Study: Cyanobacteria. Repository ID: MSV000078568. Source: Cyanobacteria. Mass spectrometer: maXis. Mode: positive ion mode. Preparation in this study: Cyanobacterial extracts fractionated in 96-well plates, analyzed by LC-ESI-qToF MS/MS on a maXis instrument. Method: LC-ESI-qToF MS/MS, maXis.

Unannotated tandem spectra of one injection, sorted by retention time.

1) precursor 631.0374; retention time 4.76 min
mz	RelativeIntensity
146.036	28
210.144	28
213.097	28
387.214	59
389.214	30
435.171	55
437.176	28
462.076	30
492.325	44
542.296	100
543.308	68
621.714	31
628.367	28
629.415	32

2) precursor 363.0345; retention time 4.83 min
mz	RelativeIntensity
101.004	49
135.004	51
158.963	75
199.043	55
200.067	51
234.166	74
251.096	49
254.110	62
270.882	71
279.166	53
325.287	60
359.121	52
361.164	100
361.248	51

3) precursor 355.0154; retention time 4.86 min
mz	RelativeIntensity
149.058	27
158.906	32
228.861	27
277.184	32
305.858	29
313.211	29
316.138	100
320.655	33
325.141	30
325.183	48
333.351	28
352.320	29
353.266	69
353.301	31

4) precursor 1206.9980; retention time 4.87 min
mz	RelativeIntensity
419.135	4
453.182	4
579.353	4
615.297	100
615.877	5
616.299	47
617.302	16
618.302	6
897.341	4
898.146	6
970.271	4
1007.223	6
1065.371	6
1155.704	6

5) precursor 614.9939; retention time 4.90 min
mz	RelativeIntensity
209.130	15
281.071	40
311.104	20
327.169	19
369.217	38
370.220	23
402.163	60
481.193	25
509.214	12
515.245	100
516.254	31
543.231	13
608.830	13
613.339	21

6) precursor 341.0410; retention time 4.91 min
mz	RelativeIntensity
137.059	26
138.060	9
147.113	14
167.012	8
181.123	9
249.182	14
252.233	8
269.266	7
274.157	9
277.180	100
278.116	7
278.181	12
291.194	8
301.212	7

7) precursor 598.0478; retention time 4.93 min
mz	RelativeIntensity
134.097	63
135.100	20
141.074	8
186.146	23
187.149	7
191.091	7
214.157	8
224.099	7
375.226	69
375.292	8
376.231	100
377.234	24
378.236	10
413.205	13

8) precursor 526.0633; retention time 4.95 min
mz	RelativeIntensity
156.086	57
188.066	67
195.040	53
207.029	61
227.143	60
279.222	66
304.165	53
329.128	55
339.212	63
390.238	94
463.152	72
522.253	59
524.178	83
524.217	100

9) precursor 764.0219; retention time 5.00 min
mz	RelativeIntensity
134.098	63
174.034	44
195.115	38
309.100	38
356.168	94
361.191	39
431.232	58
451.049	51
515.267	41
615.291	65
642.289	54
643.287	69
689.371	100
690.366	60

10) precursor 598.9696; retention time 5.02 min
mz	RelativeIntensity
120.080	18
134.096	100
135.103	39
202.082	23
325.161	28
347.165	19
375.225	32
376.234	33
377.235	18
409.244	20
410.220	29
411.220	25
413.209	21
436.165	19

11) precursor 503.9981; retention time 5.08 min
mz	RelativeIntensity
99.043	46
113.067	16
134.095	23
143.046	15
213.114	28
346.243	15
369.389	17
371.169	15
374.196	100
375.202	22
375.237	27
389.185	15
419.177	15
502.228	24

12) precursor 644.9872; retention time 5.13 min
mz	RelativeIntensity
180.125	35
209.116	36
340.140	40
398.148	51
399.169	38
425.163	47
456.148	35
504.232	40
508.262	44
531.235	100
532.239	89
535.199	41
559.224	45
643.377	60

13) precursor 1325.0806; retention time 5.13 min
mz	RelativeIntensity
390.296	4
584.325	14
615.291	3
616.307	4
631.286	3
745.259	4
747.325	3
762.823	3
764.397	100
765.399	51
766.402	13
767.424	5
844.776	3
1064.929	3

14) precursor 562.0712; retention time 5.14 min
mz	RelativeIntensity
135.081	19
150.127	22
154.124	25
166.123	50
184.134	71
185.138	20
212.128	82
213.133	24
230.138	23
269.184	34
312.181	22
383.251	100
534.348	35
544.335	22

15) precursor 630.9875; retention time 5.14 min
mz	RelativeIntensity
166.123	46
168.139	47
196.133	51
212.129	22
235.144	24
270.087	46
272.089	22
296.183	40
325.207	28
537.365	29
573.340	100
574.335	22
575.339	44
595.318	69

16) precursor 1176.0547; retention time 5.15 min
mz	RelativeIntensity
209.118	2
268.082	2
584.329	46
585.334	18
585.433	3
586.344	2
587.340	4
599.260	4
615.295	100
616.298	33
617.298	12
618.296	4

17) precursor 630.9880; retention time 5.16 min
mz	RelativeIntensity
166.122	30
168.140	21
196.133	69
197.136	22
270.086	22
325.210	37
537.370	22
538.363	20
559.344	34
573.341	100
574.340	26
575.336	25
595.323	75
596.328	26

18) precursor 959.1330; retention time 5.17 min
mz	RelativeIntensity
398.269	6
512.267	3
584.331	100
585.332	42
585.402	3
586.335	14
631.299	2

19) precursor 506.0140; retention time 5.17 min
mz	RelativeIntensity
132.100	55
148.090	57
164.113	67
224.137	79
364.144	60
375.202	71
376.193	57
389.219	100
457.293	62
463.737	67
474.566	56
475.108	56
503.223	65
504.331	85

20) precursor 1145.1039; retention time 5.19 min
mz	RelativeIntensity
512.273	2
524.214	2
563.350	4
581.108	3
584.330	100
585.333	41
586.332	8
587.345	3
633.288	2
634.303	5
646.304	3

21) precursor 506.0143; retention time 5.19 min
mz	RelativeIntensity
210.064	39
262.142	39
282.160	39
327.001	46
334.144	38
353.157	38
372.889	40
388.204	55
389.212	100
445.076	43
470.344	43
471.302	44
494.254	43
503.772	41

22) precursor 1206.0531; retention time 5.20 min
mz	RelativeIntensity
159.114	5
399.286	6
584.328	77
585.334	18
586.325	7
599.253	6
615.294	10
616.294	7
631.305	8
645.308	100
646.310	49
647.073	4
647.306	28
649.283	5

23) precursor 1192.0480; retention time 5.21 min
mz	RelativeIntensity
498.950	3
537.355	4
559.341	3
573.343	3
584.330	7
585.332	7
599.261	4
615.300	5
631.299	100
632.302	34
633.295	66
633.398	3
634.299	28
635.295	13

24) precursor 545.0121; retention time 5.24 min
mz	RelativeIntensity
171.116	24
211.103	24
229.156	24
279.132	54
280.136	37
341.103	28
376.139	23
398.260	28
409.248	100
446.239	37
463.227	24
491.320	28
498.498	23
524.293	23

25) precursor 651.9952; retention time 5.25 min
mz	RelativeIntensity
270.186	8
318.165	8
399.257	8
512.276	13
514.274	9
534.260	8
537.356	8
575.336	11
584.331	100
585.331	24
604.775	10
606.305	8
624.198	8
649.268	27

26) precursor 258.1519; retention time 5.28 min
mz	RelativeIntensity
133.087	64
134.958	58
179.101	61
189.170	71
192.933	58
193.074	55
206.125	61
207.175	90
216.950	66
221.227	66
226.102	55
229.138	72
239.061	58
256.306	100

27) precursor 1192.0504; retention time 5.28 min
mz	RelativeIntensity
342.807	3
559.340	3
584.332	8
585.328	3
595.306	2
631.193	2
631.299	100
632.302	28
633.297	50
634.298	14
635.295	12
636.289	3
822.442	2

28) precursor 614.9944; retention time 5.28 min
mz	RelativeIntensity
156.982	9
196.132	23
197.134	9
240.074	30
242.071	22
268.069	100
269.070	40
270.065	70
271.067	9
382.152	11
594.283	19
595.294	16
596.286	19
613.315	14

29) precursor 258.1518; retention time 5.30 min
mz	RelativeIntensity
125.113	26
133.111	28
135.078	26
137.096	26
138.102	27
147.113	49
165.170	27
189.163	100
207.176	49
208.176	55
219.096	48
228.087	30
256.261	32
256.305	52

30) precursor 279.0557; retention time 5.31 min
mz	RelativeIntensity
109.099	90
115.867	86
131.081	90
165.122	77
177.160	100
199.085	94
200.010	86
213.926	83
237.160	81
239.936	79
242.027	92
257.973	77
258.078	92
265.063	79

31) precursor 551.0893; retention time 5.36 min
mz	RelativeIntensity
148.070	9
260.128	9
263.131	55
264.134	18
281.139	54
282.149	14
295.158	100
296.160	25
313.168	73
314.165	14
331.180	12
332.178	9
407.234	11
437.309	9

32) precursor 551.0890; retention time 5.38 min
mz	RelativeIntensity
251.133	10
260.127	11
263.131	53
264.144	11
276.191	10
281.143	36
282.141	14
293.212	9
295.158	100
296.160	22
313.170	82
314.173	16
331.180	13
484.047	10

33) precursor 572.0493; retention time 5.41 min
mz	RelativeIntensity
134.098	36
180.102	69
181.108	36
199.117	33
225.150	55
244.134	45
279.192	100
298.115	35
315.196	33
319.128	43
340.211	35
393.246	85
544.344	35
569.327	44

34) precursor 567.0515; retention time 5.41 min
mz	RelativeIntensity
143.107	30
207.082	19
213.028	20
213.069	21
227.076	19
279.106	93
280.108	28
295.119	21
297.114	61
311.131	33
329.140	27
342.152	27
535.307	100
536.311	27

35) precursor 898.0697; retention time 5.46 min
mz	RelativeIntensity
217.140	2
390.143	2
458.271	2
594.304	3
596.316	2
620.329	100
621.330	56
622.332	8
672.813	2

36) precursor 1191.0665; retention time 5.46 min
mz	RelativeIntensity
244.132	3
355.223	2
594.314	22
595.317	7
596.315	2
598.347	4
620.328	100
621.334	36
622.334	7
623.332	2

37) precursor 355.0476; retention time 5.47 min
mz	RelativeIntensity
134.107	7
185.214	9
239.029	8
266.174	16
279.194	100
280.158	9
280.199	12
295.126	9
295.155	8
304.159	8
304.669	8
312.103	7
327.660	21
353.268	9

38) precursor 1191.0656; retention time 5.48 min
mz	RelativeIntensity
244.133	6
355.225	3
594.314	21
595.318	7
598.350	5
620.330	100
621.333	28
622.339	10
623.340	3

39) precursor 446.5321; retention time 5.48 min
mz	RelativeIntensity
134.097	17
266.176	16
301.185	15
304.120	20
319.155	22
327.656	100
328.157	64
353.114	16
371.127	41
389.133	26
430.740	72
431.241	48
431.749	28
444.087	33

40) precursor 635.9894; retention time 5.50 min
mz	RelativeIntensity
114.128	30
148.066	28
167.125	33
196.134	34
198.098	27
213.167	26
334.122	28
501.194	31
537.372	35
559.178	29
575.328	36
604.272	27
633.298	100
634.304	84

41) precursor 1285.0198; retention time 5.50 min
mz	RelativeIntensity
592.292	2
620.328	100
621.334	37
622.340	9
623.326	3
682.295	4
684.300	3
688.315	22
689.316	9
690.322	4

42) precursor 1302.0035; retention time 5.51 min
mz	RelativeIntensity
357.415	4
575.318	4
620.331	100
620.476	4
621.334	43
622.334	9
636.306	7
637.315	6
699.290	4
701.323	6
702.320	5
705.308	19
706.318	8
863.412	4

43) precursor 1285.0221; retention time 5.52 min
mz	RelativeIntensity
620.330	100
621.332	37
622.338	8
623.331	2
682.299	4
683.301	4
688.319	19
689.322	8

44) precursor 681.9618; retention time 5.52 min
mz	RelativeIntensity
299.071	35
304.120	29
317.082	30
317.214	24
370.203	26
371.126	100
389.141	59
390.139	23
393.132	24
407.151	27
514.203	23
620.337	29
621.330	35
636.298	33

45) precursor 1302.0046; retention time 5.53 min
mz	RelativeIntensity
423.309	4
438.879	4
620.327	100
621.331	60
622.332	19
636.300	10
637.312	5
642.317	5
699.290	4
700.299	5
701.294	5
705.306	19
706.311	16
1298.632	4

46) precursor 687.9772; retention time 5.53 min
mz	RelativeIntensity
189.159	2
244.132	7
288.160	2
355.165	11
355.216	2
371.119	2
388.198	2
522.257	2
613.671	2
620.329	100
621.329	47
622.331	9
624.516	3
652.251	2

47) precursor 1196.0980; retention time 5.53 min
mz	RelativeIntensity
244.134	100
245.137	25
262.143	3
266.175	6
355.222	37
356.224	9
594.312	11
595.316	6
598.348	94
599.348	31
600.355	7
620.327	39
621.334	30
622.337	10

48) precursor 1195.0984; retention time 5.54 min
mz	RelativeIntensity
244.134	95
245.136	14
246.139	4
266.174	3
355.222	30
356.226	7
594.312	7
595.314	4
598.348	100
599.349	30
600.352	8
620.328	42
621.329	20
622.334	6

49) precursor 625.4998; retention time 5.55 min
mz	RelativeIntensity
134.097	3
220.167	2
244.133	6
288.160	2
289.159	2
355.162	2
356.167	5
389.250	3
621.330	15
622.336	100
623.337	32

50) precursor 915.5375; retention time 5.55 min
mz	RelativeIntensity
244.132	9
315.224	36
316.227	10
617.321	100
617.822	60
618.322	42
618.656	4
618.825	19
619.318	8
619.816	8
620.329	15
622.331	4
636.277	7
637.293	5

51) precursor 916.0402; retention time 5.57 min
mz	RelativeIntensity
244.134	8
315.227	21
316.230	5
617.321	100
617.822	58
618.321	28
618.815	12
619.316	5
619.816	6
620.329	12
621.329	7
621.828	4
636.296	7
638.302	6

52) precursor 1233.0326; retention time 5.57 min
mz	RelativeIntensity
464.255	3
499.395	4
534.292	3
620.329	18
621.130	4
621.336	14
623.387	4
636.303	100
637.305	38
637.402	4
638.305	28
638.403	4
639.298	4
890.378	4

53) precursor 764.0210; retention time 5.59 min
mz	RelativeIntensity
115.127	35
123.095	46
200.081	51
201.039	40
440.039	51
442.060	40
464.295	38
542.350	37
620.327	100
622.373	40
682.299	43
704.424	40
732.751	37
761.939	39

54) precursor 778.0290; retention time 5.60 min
mz	RelativeIntensity
222.947	57
239.104	65
269.171	70
281.198	58
356.152	58
359.223	57
370.214	60
409.250	100
495.210	67
588.254	62
620.336	74
689.365	84
690.358	74
707.376	73

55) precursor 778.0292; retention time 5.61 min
mz	RelativeIntensity
370.184	40
421.232	42
427.258	40
430.184	30
546.289	38
656.306	56
681.109	30
689.360	68
690.367	100
703.387	34
707.374	61
715.246	30
776.402	57
776.460	41

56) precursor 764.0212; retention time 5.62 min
mz	RelativeIntensity
137.985	39
223.146	32
305.177	36
356.163	35
397.692	40
404.243	31
483.088	35
546.303	59
620.346	42
626.293	56
642.264	43
689.365	100
690.384	52
754.760	32

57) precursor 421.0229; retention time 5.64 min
mz	RelativeIntensity
122.066	12
248.109	12
277.167	11
316.028	13
317.158	18
319.207	11
321.140	13
344.217	12
353.673	12
373.238	12
388.052	21
397.692	100
398.194	73
398.697	30

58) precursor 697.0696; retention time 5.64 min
mz	RelativeIntensity
301.184	38
349.215	41
374.658	48
397.704	53
398.194	57
432.250	41
497.334	50
536.945	43
553.784	43
554.365	41
623.348	39
625.349	100
626.361	47
695.210	58

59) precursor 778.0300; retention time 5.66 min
mz	RelativeIntensity
370.175	29
397.695	28
398.186	23
409.243	24
421.229	53
422.232	24
431.233	54
546.291	94
640.308	29
656.301	23
689.365	100
690.371	40
707.373	91
708.380	29

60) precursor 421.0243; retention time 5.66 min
mz	RelativeIntensity
146.979	32
147.079	23
208.049	20
221.059	24
243.090	23
321.146	60
328.651	25
350.201	23
353.666	21
392.079	21
397.690	100
398.192	73
398.695	37
400.940	22
